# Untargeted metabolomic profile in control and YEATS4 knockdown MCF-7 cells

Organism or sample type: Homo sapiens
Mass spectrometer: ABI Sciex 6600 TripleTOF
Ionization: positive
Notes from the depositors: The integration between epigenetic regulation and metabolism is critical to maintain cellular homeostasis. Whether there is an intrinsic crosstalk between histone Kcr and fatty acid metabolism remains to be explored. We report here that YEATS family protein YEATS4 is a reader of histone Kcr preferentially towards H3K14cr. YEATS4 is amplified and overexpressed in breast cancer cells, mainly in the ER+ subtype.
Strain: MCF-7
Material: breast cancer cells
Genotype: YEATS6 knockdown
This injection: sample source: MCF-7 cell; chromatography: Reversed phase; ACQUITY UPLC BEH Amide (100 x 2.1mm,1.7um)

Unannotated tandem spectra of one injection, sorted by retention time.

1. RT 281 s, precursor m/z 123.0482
(41.027;32)
(42.035;100)
(43.019;3)
(50.019;4)
(51.025;15)
(52.017;3)
(53.040;11)
(54.042;3)
(55.055;4)
(56.058;48)
(57.059;4)
(58.031;4)
(58.920;3)
(59.051;4)
(60.013;3)
(65.040;11)
(67.057;15)
(72.079;4)
(73.087;11)
(77.042;92)
(78.037;25)
(80.053;42)
(81.035;4)
(82.057;11)
(95.054;62)
(96.047;8)
(105.042;11)
(106.033;8)

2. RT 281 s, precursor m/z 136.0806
(65.040;22)
(77.040;5)
(79.055;4)
(84.048;3)
(91.057;100)
(94.041;4)
(107.050;23)
(119.038;11)

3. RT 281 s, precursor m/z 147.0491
(41.039;8)
(42.035;4)
(56.054;16)
(58.065;8)
(62.005;4)
(63.079;4)
(64.927;19)
(65.041;39)
(67.057;16)
(69.033;8)
(73.039;4)
(75.024;8)
(77.042;12)
(78.989;4)
(84.083;84)
(86.068;4)
(91.056;100)
(102.055;4)
(103.060;12)
(107.048;12)
(109.054;4)
(113.891;4)
(118.045;4)
(119.053;38)
(130.055;4)
(136.033;4)
(143.169;4)
(147.047;4)

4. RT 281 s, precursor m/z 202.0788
(56.965;8)
(58.065;8)
(65.041;8)
(68.027;8)
(72.086;8)
(77.040;8)
(84.051;15)
(85.047;8)
(91.059;15)
(98.060;8)
(98.981;15)
(99.983;8)
(100.973;31)
(102.095;8)
(102.970;15)
(107.087;8)
(109.111;8)
(110.061;8)
(112.085;15)
(113.030;8)
(115.011;8)
(118.066;47)
(119.076;81)
(131.089;8)
(139.009;8)
(146.067;8)
(156.039;100)
(161.986;8)

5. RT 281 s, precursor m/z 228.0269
(83.063;7)
(93.049;4)
(95.062;4)
(110.075;100)
(156.081;8)

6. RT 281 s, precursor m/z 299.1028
(56.963;9)
(72.080;27)
(83.060;18)
(93.042;9)
(95.062;18)
(98.976;27)
(110.075;100)
(110.920;9)
(112.091;9)
(118.086;9)
(119.053;9)
(121.999;9)
(124.014;9)
(136.080;27)
(137.048;9)
(140.015;9)
(144.850;9)
(147.046;9)
(152.059;9)
(156.087;18)
(156.917;18)
(157.034;9)
(164.940;9)
(165.060;18)
(168.010;18)
(170.053;18)
(172.950;18)
(191.076;27)

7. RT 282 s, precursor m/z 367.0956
(56.965;4)
(82.980;6)
(112.009;16)
(124.008;16)
(124.834;4)
(147.986;8)
(156.001;100)
(172.010;4)
(174.014;6)
(176.043;6)
(192.041;4)
(202.034;4)
(220.034;74)
(238.050;6)
(244.175;4)
(265.976;6)
(275.083;4)
(292.074;8)
(293.091;8)
(305.104;4)
(307.064;4)
(337.084;21)
(350.653;4)

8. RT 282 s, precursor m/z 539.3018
(90.958;1)
(124.011;1)
(156.004;2)
(162.042;1)
(176.145;1)
(184.080;2)
(218.056;1)
(220.034;2)
(256.021;1)
(265.965;1)
(275.706;1)
(276.054;1)
(276.937;1)
(282.061;2)
(283.299;1)
(284.052;1)
(290.067;1)
(292.066;1)
(293.103;2)
(298.090;1)
(334.876;1)
(358.034;1)
(369.185;2)
(396.203;2)
(422.206;2)
(440.229;14)
(495.269;2)
(539.301;100)

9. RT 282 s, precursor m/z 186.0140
(43.031;13)
(56.014;13)
(56.966;25)
(76.027;13)
(84.995;100)
(93.058;13)
(93.980;13)
(100.890;13)
(102.970;13)
(111.997;13)
(113.005;25)
(123.901;11)
(124.009;25)
(124.164;11)
(127.045;11)
(129.103;11)
(130.068;11)
(131.038;11)
(132.118;11)
(133.077;11)
(135.090;11)
(140.072;11)
(140.868;11)
(142.058;11)
(143.087;11)
(143.888;11)
(144.090;11)
(175.899;13)

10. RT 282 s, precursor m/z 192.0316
(62.986;50)
(72.082;50)
(86.099;50)
(94.101;50)
(100.022;50)
(105.018;50)
(108.024;50)
(123.141;43)
(126.022;43)
(126.849;43)
(128.115;43)
(132.168;50)
(135.079;43)
(136.164;43)
(136.944;43)
(138.042;43)
(139.039;43)
(142.966;43)
(144.016;43)
(145.011;43)
(146.872;43)
(147.095;43)
(149.055;100)
(150.179;43)
(156.818;43)
(172.885;50)
(175.852;50)
(189.858;50)

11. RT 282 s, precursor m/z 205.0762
(45.013;8)
(56.962;17)
(63.926;8)
(72.078;8)
(72.928;8)
(74.027;8)
(83.039;8)
(84.999;8)
(86.036;8)
(91.059;17)
(92.020;8)
(100.008;8)
(106.916;8)
(115.058;8)
(117.057;8)
(118.066;92)
(128.070;8)
(130.072;17)
(132.087;25)
(133.012;8)
(142.068;17)
(143.080;25)
(144.087;33)
(146.064;100)
(159.100;17)
(163.969;33)
(170.062;17)
(188.071;17)

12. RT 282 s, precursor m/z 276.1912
(60.081;6)
(69.072;41)
(72.082;6)
(72.963;4)
(75.934;4)
(85.029;100)
(86.099;17)
(97.070;11)
(98.978;55)
(115.080;9)
(139.021;4)
(143.127;6)
(144.104;11)
(146.064;4)
(156.041;9)
(199.104;6)
(216.066;4)

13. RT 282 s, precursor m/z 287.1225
(54.984;4)
(56.050;9)
(56.965;13)
(57.073;4)
(67.980;4)
(70.067;9)
(85.030;9)
(86.100;9)
(98.980;18)
(102.956;9)
(110.076;29)
(112.015;13)
(124.009;100)
(126.025;13)
(128.093;4)
(137.089;4)
(142.024;13)
(156.036;32)
(163.978;9)
(165.097;9)
(170.057;27)
(176.048;9)
(193.092;9)
(211.104;9)
(214.104;9)
(225.119;9)
(239.096;18)
(241.117;9)

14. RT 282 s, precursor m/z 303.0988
(81.997;8)
(85.030;8)
(112.010;41)
(124.011;48)
(126.022;12)
(126.953;4)
(128.042;8)
(130.846;4)
(135.952;4)
(138.025;4)
(142.033;4)
(147.054;4)
(147.984;4)
(148.993;8)
(152.967;4)
(154.053;4)
(155.061;4)
(155.999;100)
(157.054;4)
(163.971;4)
(174.049;8)
(176.933;4)
(211.084;8)
(221.038;8)
(229.092;8)
(240.110;8)
(241.093;8)
(273.080;12)

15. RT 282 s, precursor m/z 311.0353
(70.068;10)
(72.081;10)
(81.071;10)
(86.100;10)
(100.038;10)
(107.077;10)
(112.009;19)
(122.075;72)
(123.084;10)
(124.009;19)
(136.082;10)
(141.055;10)
(142.023;10)
(148.080;10)
(152.073;10)
(154.093;10)
(156.004;29)
(163.974;56)
(164.154;10)
(165.078;10)
(167.026;10)
(170.066;19)
(171.072;19)
(172.066;100)
(189.096;19)
(190.077;48)
(192.058;29)
(239.007;19)

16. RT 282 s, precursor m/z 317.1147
(98.982;49)
(104.112;20)
(112.010;39)
(115.050;10)
(119.098;10)
(124.011;39)
(126.019;10)
(130.036;10)
(132.108;10)
(136.044;10)
(142.023;10)
(143.120;10)
(147.083;39)
(150.164;10)
(154.076;20)
(156.002;100)
(157.078;10)
(163.976;10)
(169.085;10)
(170.058;20)
(171.050;10)
(172.066;30)
(185.817;20)
(200.081;30)
(216.068;49)
(255.111;30)
(256.970;30)
(257.142;30)

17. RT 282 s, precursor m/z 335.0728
(44.038;10)
(50.956;10)
(56.965;10)
(71.004;10)
(72.082;20)
(72.959;10)
(74.042;10)
(82.001;10)
(86.094;10)
(112.012;20)
(118.088;10)
(123.041;10)
(124.008;20)
(129.992;10)
(131.083;10)
(140.876;10)
(142.021;10)
(147.063;10)
(149.819;10)
(154.050;10)
(154.175;10)
(155.999;100)
(157.041;10)
(160.048;10)
(169.114;20)
(188.009;20)
(204.050;20)
(289.117;20)

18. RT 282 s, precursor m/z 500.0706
(112.937;33)
(142.024;33)
(155.995;33)
(175.810;33)
(220.178;33)
(228.809;33)
(264.082;33)
(267.004;33)
(268.172;33)
(280.694;33)
(289.072;33)
(300.041;33)
(307.086;33)
(311.009;33)
(318.010;33)
(320.083;33)
(321.092;33)
(322.996;33)
(341.015;100)
(353.015;33)
(366.395;33)
(369.101;33)
(371.028;100)
(378.160;33)
(383.142;33)
(426.926;67)
(440.117;67)
(500.068;100)

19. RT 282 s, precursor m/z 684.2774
(73.028;8)
(86.930;8)
(87.955;8)
(101.873;8)
(104.875;8)
(127.072;8)
(157.138;8)
(213.036;8)
(215.959;8)
(221.099;8)
(310.189;8)
(326.126;8)
(341.038;23)
(353.020;8)
(355.075;23)
(356.090;8)
(364.082;8)
(383.060;8)
(389.096;8)
(400.950;8)
(429.110;31)
(440.117;8)
(449.802;8)
(462.399;8)
(487.493;8)
(493.906;8)
(521.202;15)
(684.277;100)

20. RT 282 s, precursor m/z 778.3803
(48.071;15)
(84.117;15)
(151.188;15)
(187.867;15)
(189.951;15)
(192.027;15)
(258.051;15)
(264.715;15)
(303.106;44)
(337.740;15)
(358.074;15)
(360.164;29)
(363.862;15)
(366.220;15)
(370.006;15)
(374.194;29)
(377.199;59)
(382.021;15)
(402.186;100)
(423.151;15)
(429.098;15)
(476.276;15)
(533.228;74)
(647.278;29)
(648.269;44)
(684.280;44)
(760.359;59)
(778.391;29)

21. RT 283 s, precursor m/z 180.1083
(45.034;9)
(52.960;3)
(55.059;3)
(56.967;16)
(73.030;13)
(79.918;3)
(80.055;3)
(91.052;3)
(92.051;9)
(93.062;19)
(107.066;3)
(108.084;100)
(118.065;3)
(119.079;6)
(121.092;6)
(124.840;3)
(134.075;3)
(135.082;3)
(165.090;6)
(166.097;3)
(180.110;57)

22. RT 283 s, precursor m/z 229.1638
(58.066;14)
(60.082;18)
(70.067;90)
(96.084;7)
(110.075;4)
(111.078;5)
(114.059;12)
(116.076;4)
(124.080;8)
(142.091;100)
(229.164;55)

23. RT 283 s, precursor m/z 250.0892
(58.068;6)
(59.051;12)
(60.083;12)
(68.054;6)
(70.070;31)
(72.082;6)
(79.050;6)
(84.043;6)
(86.959;12)
(108.051;6)
(110.072;6)
(111.080;12)
(113.009;6)
(114.093;12)
(116.076;6)
(121.995;12)
(124.080;6)
(126.092;12)
(131.038;6)
(134.027;6)
(135.064;6)
(140.007;12)
(142.090;61)
(150.095;6)
(152.114;6)
(163.029;6)
(186.114;19)
(229.162;100)

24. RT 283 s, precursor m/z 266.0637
(41.023;50)
(54.007;50)
(56.942;50)
(57.070;50)
(72.081;100)
(78.991;50)
(84.998;50)
(86.064;50)
(88.118;50)
(96.993;50)
(100.083;50)
(101.032;50)
(122.073;50)
(123.080;50)
(128.081;50)
(136.061;50)
(140.017;50)
(142.877;50)
(143.836;50)
(150.052;50)
(150.948;50)
(161.029;50)
(162.060;50)
(176.108;50)
(186.083;50)
(192.048;50)
(197.866;50)
(205.069;100)

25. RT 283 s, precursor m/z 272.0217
(52.965;38)
(56.064;19)
(56.967;19)
(57.973;19)
(70.069;94)
(72.025;19)
(75.026;56)
(75.928;19)
(87.046;19)
(95.073;19)
(98.979;100)
(100.026;19)
(110.079;19)
(111.003;19)
(112.918;19)
(113.019;19)
(116.076;19)
(123.117;38)
(127.061;19)
(140.928;19)
(153.078;19)
(154.935;38)
(156.030;19)
(156.959;19)
(158.111;19)
(159.989;19)
(169.138;56)
(254.012;38)

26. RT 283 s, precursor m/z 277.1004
(44.038;16)
(58.996;16)
(71.937;16)
(72.083;16)
(72.964;16)
(76.026;16)
(82.067;31)
(85.030;31)
(86.031;16)
(87.106;16)
(98.047;16)
(98.978;100)
(99.977;16)
(102.055;16)
(106.051;31)
(115.076;16)
(117.042;16)
(125.847;16)
(129.965;16)
(138.999;16)
(140.008;16)
(145.106;16)
(151.936;16)
(154.967;16)
(156.036;16)
(157.026;16)
(166.892;16)
(277.098;62)

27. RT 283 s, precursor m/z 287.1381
(56.964;20)
(62.985;10)
(63.967;10)
(72.959;20)
(77.081;10)
(83.059;10)
(83.970;10)
(93.045;10)
(98.978;20)
(108.134;10)
(110.075;100)
(111.004;10)
(112.010;20)
(112.866;10)
(124.012;51)
(126.024;10)
(127.089;20)
(136.080;10)
(138.035;10)
(139.022;10)
(142.023;10)
(144.928;10)
(146.914;10)
(156.034;51)
(163.978;20)
(170.049;31)
(188.015;20)
(214.108;20)

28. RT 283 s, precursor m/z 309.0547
(81.045;3)
(122.073;42)
(140.057;5)
(170.069;100)
(188.082;38)

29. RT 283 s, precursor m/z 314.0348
(56.968;5)
(72.083;5)
(72.962;7)
(88.933;5)
(93.997;7)
(98.978;5)
(122.073;34)
(126.028;5)
(138.023;5)
(139.009;5)
(140.058;5)
(156.037;100)
(170.066;70)
(174.051;10)
(188.078;25)
(214.963;22)
(232.973;5)
(249.062;5)
(252.127;5)
(254.016;5)
(255.120;5)
(270.978;10)
(273.117;28)
(291.133;5)
(296.120;5)

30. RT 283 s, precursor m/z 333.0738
(72.084;10)
(98.979;29)
(116.009;10)
(118.086;10)
(120.084;10)
(123.061;10)
(124.005;10)
(126.019;10)
(128.018;10)
(139.011;10)
(140.072;10)
(152.048;10)
(154.940;10)
(156.037;100)
(165.096;10)
(174.049;10)
(188.025;29)
(203.060;10)
(214.954;10)
(216.066;19)
(224.249;10)
(251.046;10)
(255.106;10)
(256.088;10)
(259.729;10)
(272.207;10)
(273.124;53)
(291.128;10)

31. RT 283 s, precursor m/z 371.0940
(71.083;20)
(72.083;40)
(87.057;40)
(101.069;20)
(111.053;40)
(114.090;40)
(116.011;20)
(128.003;20)
(129.058;100)
(136.080;20)
(142.085;20)
(147.860;20)
(155.087;60)
(156.041;20)
(157.096;20)
(159.998;20)
(163.078;20)
(163.969;20)
(184.944;20)
(185.069;20)
(187.120;20)
(195.101;20)
(196.070;40)
(198.985;20)
(254.012;60)
(272.022;80)
(273.126;60)
(371.091;80)

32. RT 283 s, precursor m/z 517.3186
(86.099;100)
(129.073;50)
(145.108;50)
(165.204;25)
(166.103;25)
(171.145;25)
(173.100;100)
(178.952;25)
(186.941;25)
(189.126;25)
(200.132;25)
(201.034;25)
(202.139;25)
(228.144;75)
(269.135;50)
(286.038;50)
(287.149;50)
(290.184;75)
(311.187;50)
(329.194;100)
(337.200;50)
(354.231;50)
(372.231;75)
(382.232;75)
(400.233;100)
(449.966;50)
(457.077;100)
(499.308;50)

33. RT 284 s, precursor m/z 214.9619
(54.988;19)
(60.907;19)
(70.068;56)
(72.085;19)
(77.058;19)
(80.916;19)
(84.066;19)
(84.937;19)
(86.099;19)
(98.081;19)
(98.979;74)
(105.077;19)
(112.928;37)
(116.077;37)
(128.115;19)
(132.127;19)
(142.959;19)
(143.839;16)
(143.988;16)
(145.089;16)
(151.993;16)
(152.130;16)
(153.078;16)
(154.011;16)
(154.942;100)
(157.010;19)
(172.943;19)
(196.952;19)

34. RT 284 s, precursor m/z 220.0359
(42.034;33)
(43.019;33)
(56.050;33)
(56.964;67)
(58.058;33)
(59.038;33)
(69.068;33)
(70.067;33)
(71.952;33)
(72.081;33)
(75.968;33)
(76.967;33)
(81.992;33)
(84.047;100)
(85.033;33)
(86.100;33)
(87.034;33)
(90.053;33)
(93.033;33)
(98.031;67)
(98.975;67)
(99.973;33)
(130.069;67)
(147.017;67)
(157.073;67)
(177.154;67)
(205.156;67)
(206.024;67)

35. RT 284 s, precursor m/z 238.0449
(55.983;3)
(56.965;100)
(57.074;3)
(59.052;3)
(60.046;3)
(72.961;22)
(83.978;13)
(89.037;3)
(90.034;3)
(93.999;7)
(96.994;10)
(98.972;3)
(102.948;3)
(105.035;3)
(108.051;7)
(109.047;3)
(110.028;10)
(112.975;3)
(114.057;3)
(124.009;7)
(126.024;13)
(126.895;7)
(128.042;10)
(138.028;7)
(154.055;7)
(156.039;40)
(165.110;7)
(196.923;10)

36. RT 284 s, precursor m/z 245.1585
(44.052;8)
(56.965;4)
(58.066;12)
(59.075;8)
(60.083;23)
(65.086;4)
(67.980;12)
(70.066;100)
(72.086;4)
(72.962;4)
(79.052;4)
(80.053;12)
(84.083;4)
(85.015;4)
(86.100;8)
(87.044;4)
(88.027;4)
(100.078;37)
(102.973;16)
(112.077;8)
(114.059;23)
(116.074;12)
(126.029;8)
(140.080;16)
(142.035;16)
(156.041;8)
(186.076;8)
(245.158;92)

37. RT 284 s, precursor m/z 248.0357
(43.017;25)
(47.970;25)
(54.989;25)
(56.965;75)
(58.049;25)
(61.083;25)
(65.913;25)
(70.067;50)
(71.070;50)
(72.056;25)
(73.042;25)
(79.982;25)
(82.000;100)
(82.998;25)
(84.081;25)
(86.096;25)
(86.961;50)
(94.002;50)
(98.976;50)
(100.077;50)
(100.927;25)
(102.951;50)
(103.886;25)
(109.998;25)
(115.987;50)
(146.921;50)
(165.967;50)
(245.163;50)

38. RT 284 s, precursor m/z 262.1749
(60.084;4)
(83.052;4)
(85.030;100)
(101.064;7)
(103.038;7)

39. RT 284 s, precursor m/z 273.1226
(43.944;7)
(56.967;30)
(70.069;7)
(71.069;15)
(72.086;7)
(72.962;22)
(75.031;7)
(84.093;7)
(85.030;37)
(93.997;7)
(98.978;22)
(103.038;7)
(104.049;7)
(109.876;7)
(126.025;7)
(138.027;15)
(139.004;7)
(144.102;7)
(155.023;7)
(156.036;100)
(163.121;7)
(165.088;7)
(167.057;7)
(172.014;7)
(174.046;15)
(177.991;7)
(179.135;7)
(255.104;15)

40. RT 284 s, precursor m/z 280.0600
(56.965;32)
(57.070;24)
(98.981;99)
(117.996;8)
(133.001;32)
(137.089;8)
(139.004;8)
(145.001;8)
(145.957;8)
(147.017;24)
(147.990;70)
(149.026;100)
(150.031;87)
(152.885;8)
(156.039;32)
(157.042;16)
(158.997;8)
(160.994;16)
(172.014;16)
(174.027;45)
(176.048;16)
(186.999;16)
(192.043;32)
(201.052;24)
(202.030;32)
(206.022;69)
(220.034;87)
(222.067;16)

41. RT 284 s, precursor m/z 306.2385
(69.075;16)
(72.082;16)
(86.098;31)
(88.078;31)
(110.075;39)
(111.071;23)
(112.089;61)
(113.093;31)
(124.080;31)
(125.085;23)
(150.060;56)
(151.068;99)
(156.087;23)
(157.086;23)
(174.048;39)
(200.095;31)
(201.086;23)
(215.111;39)
(227.105;89)
(233.123;48)
(243.103;23)
(244.198;100)
(245.116;57)
(262.146;39)
(271.105;69)
(288.229;23)
(289.120;23)
(306.242;66)

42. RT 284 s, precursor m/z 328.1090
(70.064;8)
(72.963;8)
(98.986;12)
(126.027;8)
(134.058;8)
(140.043;12)
(142.055;4)
(144.040;4)
(148.017;4)
(150.060;100)
(151.076;4)
(152.076;17)
(153.026;8)
(154.057;4)
(154.182;4)
(156.038;36)
(157.971;8)
(170.049;49)
(174.046;8)
(207.069;8)
(214.961;17)
(232.127;8)
(241.130;8)
(244.198;12)
(270.104;8)
(287.135;48)
(305.143;8)
(306.242;8)

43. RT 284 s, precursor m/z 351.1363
(43.027;12)
(44.979;12)
(56.964;23)
(61.024;12)
(72.065;12)
(129.928;12)
(147.990;35)
(150.057;35)
(153.014;12)
(156.043;23)
(165.996;12)
(170.060;23)
(172.016;23)
(174.033;12)
(176.052;12)
(188.061;12)
(192.029;12)
(192.979;12)
(202.020;23)
(204.034;23)
(206.022;23)
(217.030;23)
(220.034;100)
(220.974;23)
(238.044;35)
(287.142;23)
(333.086;35)
(351.138;47)

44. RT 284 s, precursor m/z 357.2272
(68.049;8)
(70.068;100)
(86.095;8)
(101.069;8)
(132.881;8)
(136.085;8)
(137.008;8)
(140.971;8)
(141.115;8)
(143.120;24)
(144.077;8)
(147.078;16)
(147.983;8)
(159.861;8)
(162.907;8)
(165.027;8)
(169.140;67)
(171.121;8)
(174.079;8)
(184.950;8)
(189.003;8)
(197.134;24)
(208.036;8)
(244.134;16)
(254.010;16)
(257.988;16)
(268.183;16)
(272.029;16)

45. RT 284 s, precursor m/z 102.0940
(41.039;25)
(42.036;16)
(43.021;16)
(43.956;7)
(44.976;8)
(46.031;16)
(46.995;25)
(49.926;7)
(50.977;7)
(53.055;7)
(53.996;7)
(56.964;7)
(57.078;7)
(58.067;100)
(59.076;41)
(60.048;8)
(60.959;7)
(61.939;7)
(65.026;7)
(66.050;7)
(68.039;7)
(69.084;7)
(71.993;8)
(74.016;8)
(74.908;7)
(75.892;7)
(76.987;8)
(80.877;7)

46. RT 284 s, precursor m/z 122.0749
(42.038;100)
(42.961;43)
(43.925;43)
(44.985;43)
(46.030;43)
(48.991;43)
(49.988;43)
(54.998;43)
(55.915;43)
(56.050;100)
(57.040;50)
(58.064;50)
(58.918;43)
(59.074;43)
(63.946;43)
(65.965;43)
(66.951;43)
(68.967;43)
(69.987;43)
(70.990;43)
(77.044;50)
(77.898;50)
(79.057;50)
(81.896;50)
(95.056;50)
(104.095;50)
(106.056;50)
(115.909;50)

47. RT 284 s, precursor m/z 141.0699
(41.032;4)
(42.034;4)
(43.069;4)
(46.970;3)
(54.042;4)
(54.987;20)
(55.987;4)
(58.065;3)
(68.053;12)
(68.902;3)
(70.992;3)
(71.953;8)
(72.083;4)
(75.886;3)
(81.048;16)
(83.002;4)
(88.119;4)
(95.062;100)
(96.070;20)
(97.052;4)
(98.979;8)
(99.986;4)
(108.060;4)
(111.004;4)
(112.080;4)
(114.014;4)
(129.850;4)
(141.071;12)

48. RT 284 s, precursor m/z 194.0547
(58.997;64)
(60.045;32)
(72.048;32)
(73.966;16)
(84.050;16)
(85.007;16)
(87.027;16)
(88.077;16)
(89.909;16)
(90.048;16)
(94.030;16)
(95.063;16)
(96.079;32)
(99.016;16)
(100.021;100)
(104.124;16)
(105.044;16)
(112.025;64)
(116.986;16)
(120.044;32)
(123.133;16)
(126.025;16)
(126.876;16)
(130.036;16)
(132.056;32)
(144.104;16)
(146.039;16)
(148.044;32)

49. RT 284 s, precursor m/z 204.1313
(60.083;5)
(85.032;100)

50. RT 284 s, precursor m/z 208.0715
(60.083;3)
(85.032;100)

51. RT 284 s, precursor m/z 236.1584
(43.021;33)
(44.049;33)
(48.028;33)
(68.000;33)
(68.984;67)
(72.082;33)
(74.062;67)
(84.998;33)
(86.106;33)
(97.929;33)
(102.862;33)
(122.078;33)
(124.113;67)
(136.931;33)
(148.099;33)
(149.036;29)
(149.840;29)
(150.128;29)
(150.928;29)
(160.055;29)
(173.066;33)
(177.141;33)
(189.833;33)
(190.147;100)
(191.132;33)
(192.202;33)
(208.174;67)
(230.978;33)
